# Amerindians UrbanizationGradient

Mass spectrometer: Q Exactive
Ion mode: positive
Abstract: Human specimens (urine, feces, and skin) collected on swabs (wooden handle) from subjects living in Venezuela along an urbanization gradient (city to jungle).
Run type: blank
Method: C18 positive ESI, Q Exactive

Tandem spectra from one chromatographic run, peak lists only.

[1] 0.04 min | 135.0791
strong (>30%): 93.045 94.053 135.079
medium (5-30%): 84.032
weak (<5%): 56.037 83.024 95.061 107.086

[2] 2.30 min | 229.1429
strong (>30%): 229.142
medium (5-30%): 51.074 56.966 57.071 74.061 81.070 84.960 95.085 99.044 111.926 165.128 173.933 197.219

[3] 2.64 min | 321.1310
strong (>30%): 321.131
medium (5-30%): 200.919 225.200 256.909

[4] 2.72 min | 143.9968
strong (>30%): 79.018 84.960 88.023
medium (5-30%): 56.965 70.013 102.970 121.966 122.019
weak (<5%): 62.930 97.029 120.024 120.981

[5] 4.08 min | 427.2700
strong (>30%): 427.266
medium (5-30%): 232.928 250.939
weak (<5%): 58.931 70.102 95.885 150.000 194.191

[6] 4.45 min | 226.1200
strong (>30%): 84.960 91.054 143.997 162.008
medium (5-30%): 90.977 102.970 120.981 163.002 180.018 185.102 226.122
weak (<5%): 109.101 116.002 117.980 148.076 161.970 181.101 185.024

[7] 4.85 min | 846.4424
strong (>30%): 119.086 135.081
medium (5-30%): 415.212
weak (<5%): 69.034 107.086 120.089 129.055 147.065 281.138

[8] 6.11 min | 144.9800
strong (>30%): 121.966
medium (5-30%): 62.930 103.956 144.982

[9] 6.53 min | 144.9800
strong (>30%): 121.966
medium (5-30%): 62.930 103.956 144.982

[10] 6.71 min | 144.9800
strong (>30%): 121.966
medium (5-30%): 62.930 103.956 144.982

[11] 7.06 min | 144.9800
strong (>30%): 121.966
medium (5-30%): 62.930 103.956 144.982

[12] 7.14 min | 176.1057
strong (>30%): 82.053 134.071 135.079 176.106
medium (5-30%): 94.053 95.061 107.967 108.068 161.082
weak (<5%): 68.050 83.061 86.024 93.045 96.068 120.056 136.088 148.087 153.090

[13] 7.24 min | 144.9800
strong (>30%): 121.966
medium (5-30%): 62.930 103.956 144.982

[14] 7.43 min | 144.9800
strong (>30%): 121.966
medium (5-30%): 62.930 103.956 144.982
